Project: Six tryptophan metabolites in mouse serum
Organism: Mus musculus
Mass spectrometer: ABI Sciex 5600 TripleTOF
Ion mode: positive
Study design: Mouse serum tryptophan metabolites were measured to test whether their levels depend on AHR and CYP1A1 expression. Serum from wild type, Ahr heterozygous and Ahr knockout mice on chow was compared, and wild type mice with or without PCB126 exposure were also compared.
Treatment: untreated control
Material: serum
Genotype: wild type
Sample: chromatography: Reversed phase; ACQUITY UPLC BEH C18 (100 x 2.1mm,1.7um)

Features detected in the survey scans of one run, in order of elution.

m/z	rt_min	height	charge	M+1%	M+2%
481.338	0.16	3.6e2	-	-	-
468.325	0.20	4.0e2	-	-	-
465.305	0.20	3.2e2	-	-	-
319.212	0.20	2.0e2	-	-	-
525.326	0.20	1.3e2	-	-	-
716.525	0.32	1.8e2	-	-	-
230.891	0.32	1.5e2	-	-	-
595.408	0.32	9.4e1	-	-	-
163.941	0.32	8.9e1	-	-	-
355.846	0.36	2.7e2	-	-	-
160.963	0.36	2.6e2	-	-	-
626.420	0.36	2.4e2	-	-	-
267.268	0.36	2.3e2	-	-	-
357.152	0.36	2.1e2	-	-	-
531.315	0.36	1.9e2	-	-	-
246.862	0.36	1.7e2	-	-	-
256.125	0.36	1.3e2	-	-	-
497.330	0.36	1.2e2	-	-	-
713.507	0.40	9.8e1	-	-	-
338.842	0.40	9.2e1	-	-	-
249.183	0.48	2.0e2	-	-	-
568.375	0.48	1.0e2	-	-	-
757.526	0.52	3.2e2	-	-	-
463.327	0.52	2.4e2	-	-	-
476.294	0.52	2.0e2	-	-	-
658.477	0.52	2.0e2	-	-	-
294.198	0.52	1.7e2	-	-	-
365.253	0.52	1.6e2	-	-	-
523.344	0.52	1.5e2	-	-	-
521.370	0.52	1.4e2	-	-	-
184.059	0.52	1.3e2	-	-	-
277.097	0.52	1.3e2	-	-	-
235.160	0.52	1.3e2	-	-	-
506.339	0.52	1.2e2	-	-	-
414.747	0.52	1.1e2	-	-	-
625.416	0.56	4.7e2	-	-	-
534.331	0.56	3.4e2	-	-	-
455.309	0.56	3.2e2	-	-	-
293.856	0.56	2.9e2	-	-	-
465.306	0.56	2.5e2	-	-	-
742.508	0.56	2.4e2	-	-	-
637.450	0.56	2.3e2	-	-	-
365.217	0.56	2.3e2	-	-	-
393.248	0.56	2.2e2	-	-	-
355.070	0.56	2.0e2	-	-	-
341.094	0.56	1.9e2	-	-	-
305.156	0.56	1.9e2	-	-	-
198.083	0.56	1.8e2	-	-	-
69.011	0.56	1.8e2	-	-	-
639.432	0.56	1.7e2	-	-	-
284.836	0.56	1.7e2	-	-	-
373.186	0.56	1.7e2	-	-	-
196.914	0.56	1.7e2	-	-	-
335.210	0.56	1.5e2	-	-	-
273.891	0.56	1.4e2	-	-	-
301.075	0.56	1.3e2	-	-	-
281.846	0.56	1.2e2	-	-	-
314.826	0.56	1.1e2	-	-	-
94.965	0.56	1.1e2	-	-	-
90.946	0.56	1.0e2	-	-	-
327.853	0.56	1.0e2	-	-	-
554.363	0.60	1.2e2	-	-	-
307.584	0.64	1.1e2	-	-	-
671.455	0.68	1.0e2	-	-	-
372.103	0.71	2.6e2	-	-	-
275.162	0.71	2.4e2	-	-	-
820.870	0.71	1.7e2	2	77	-
272.879	0.71	1.5e2	-	-	-
294.195	0.71	1.5e2	-	-	-
412.290	0.71	1.5e2	-	-	-
537.362	0.71	1.4e2	-	-	-
408.786	0.71	1.3e2	-	-	-
453.783	0.71	1.3e2	-	-	-
217.143	0.71	1.3e2	-	-	-
310.853	0.71	1.1e2	-	-	-
211.058	0.71	1.1e2	-	-	-
357.225	0.71	1.0e2	-	-	-
129.053	0.71	9.8e1	-	-	-
330.162	0.71	9.7e1	-	-	-
440.323	0.71	9.2e1	-	-	-
161.013	0.71	9.2e1	-	-	-
301.127	0.75	4.2e2	-	-	-
258.143	0.75	2.7e2	-	-	-
171.062	0.75	2.1e2	-	-	-
490.308	0.75	2.1e2	-	-	-
216.129	0.75	2.1e2	-	-	-
443.258	0.75	2.0e2	-	-	-
432.267	0.75	1.7e2	-	-	-
423.294	0.75	1.7e2	-	-	-
239.090	0.75	1.7e2	-	-	-
669.406	0.75	1.7e2	-	-	-
412.762	0.75	1.5e2	-	-	-
583.371	0.75	1.3e2	-	-	-
195.100	0.75	1.2e2	-	-	-
172.977	0.75	1.2e2	-	-	-
115.939	0.75	1.1e2	-	-	-
194.117	0.79	9.9e2	-	-	-
314.167	0.79	1.7e2	-	-	-
291.861	0.79	1.1e2	-	-	-
277.862	0.79	9.9e1	-	-	-
53.844	0.79	9.1e1	-	-	-
234.097	0.83	3.4e2	-	-	-
801.557	0.83	1.2e2	-	-	-
256.079	0.87	2.9e2	-	-	-
591.369	0.99	1.1e3	-	-	-
70.065	1.15	1.0e3	-	-	-
329.192	1.19	1.2e3	-	-	-
176.125	1.19	6.7e2	-	-	-
569.391	1.23	1.5e3	-	-	-
187.058	1.23	1.3e3	-	-	-
367.268	1.23	1.2e3	-	-	-
453.307	1.23	1.2e3	-	-	-
309.229	1.23	1.1e3	-	-	-
98.983	1.23	1.1e3	-	-	-
308.090	1.23	6.7e2	-	-	-
451.030	1.27	1.1e3	-	-	-
405.164	1.27	1.1e3	-	-	-
375.053	1.31	1.0e3	-	-	-
517.300	1.35	6.4e2	-	-	-
330.070	1.39	1.3e3	-	-	-
145.049	1.39	9.7e2	-	-	-
483.347	1.39	7.9e2	-	-	-
453.022	1.39	6.3e2	-	-	-
53.013	1.39	5.7e2	-	-	-
227.089	1.39	4.3e2	-	-	-
279.573	1.43	1.7e3	-	-	-
147.044	1.43	1.5e3	-	-	-
202.180	1.43	1.4e3	-	-	-
381.091	1.43	1.3e3	-	-	-
402.008	1.43	1.2e3	-	-	-
309.048	1.47	1.4e3	-	-	-
445.276	1.47	7.1e2	-	-	-
663.431	1.47	4.4e2	-	-	-
511.346	1.51	1.2e3	-	-	-
655.422	1.51	7.4e2	-	-	-
164.919	1.51	6.1e2	-	-	-
113.021	1.51	5.1e2	-	-	-
351.238	1.55	8.5e2	-	-	-
505.328	1.55	5.4e2	-	-	-
175.120	1.55	4.5e2	-	-	-
337.220	1.55	4.3e2	-	-	-
316.986	1.59	1.5e3	-	-	-
219.017	1.59	1.3e3	-	-	-
177.992	1.59	1.1e3	-	-	-
301.008	1.59	1.1e3	-	-	-
541.394	1.59	8.0e2	-	-	-
699.489	1.59	6.7e2	-	-	-
236.994	1.59	6.4e2	-	-	-
159.013	1.59	6.1e2	-	-	-
128.985	1.59	3.1e2	-	-	-
173.012	1.59	2.7e2	-	-	-
140.987	1.59	2.3e2	-	-	-
113.963	1.63	8.8e2	-	-	-
231.986	1.63	6.3e2	-	-	-
110.975	1.63	5.8e2	-	-	-
262.128	1.67	1.4e3	-	-	-
299.146	1.67	5.9e2	-	-	-
291.949	1.67	5.1e2	-	-	-
407.015	1.67	3.6e2	-	-	-
193.927	1.67	3.1e2	-	-	-
306.114	1.70	1.7e3	-	-	-
765.044	1.70	1.7e3	-	-	-
755.089	1.70	1.6e3	-	-	-
764.039	1.70	1.5e3	-	-	-
651.107	1.70	1.5e3	-	-	-
702.046	1.70	1.4e3	-	-	-
245.077	1.70	1.4e3	-	-	-
381.090	1.70	1.3e3	-	-	-
409.084	1.70	1.1e3	-	-	-
361.001	1.70	9.3e2	-	-	-
335.042	1.70	7.1e2	-	-	-
201.955	1.70	3.9e2	-	-	-
542.393	1.70	3.4e2	-	-	-
455.087	1.74	1.3e3	-	-	-
233.113	1.74	9.6e2	-	-	-
495.317	1.74	7.8e2	-	-	-
578.113	1.74	7.5e2	-	-	-
330.071	1.74	6.2e2	-	-	-
605.387	1.74	6.1e2	-	-	-
274.170	1.74	5.5e2	-	-	-
162.112	1.74	5.3e2	-	-	-
152.056	1.74	4.6e2	-	-	-
390.253	1.74	4.5e2	-	-	-
374.220	1.74	4.4e2	-	-	-
276.123	1.74	4.1e2	-	-	-
319.982	1.78	1.6e3	-	-	-
388.109	1.78	1.5e3	-	-	-
352.009	1.78	1.2e3	-	-	-
380.003	1.78	1.1e3	-	-	-
337.044	1.78	9.0e2	-	-	-
284.098	1.78	7.7e2	-	-	-
73.028	1.78	6.9e2	-	-	-
570.390	1.78	5.6e2	-	-	-
182.030	1.78	5.2e2	-	-	-
771.508	1.78	5.2e2	-	-	-
327.178	1.78	3.8e2	-	-	-
143.953	1.78	3.0e2	-	-	-
213.979	1.82	1.5e3	1	25	-
377.056	1.82	1.3e3	-	-	-
269.088	1.82	1.3e3	-	-	-
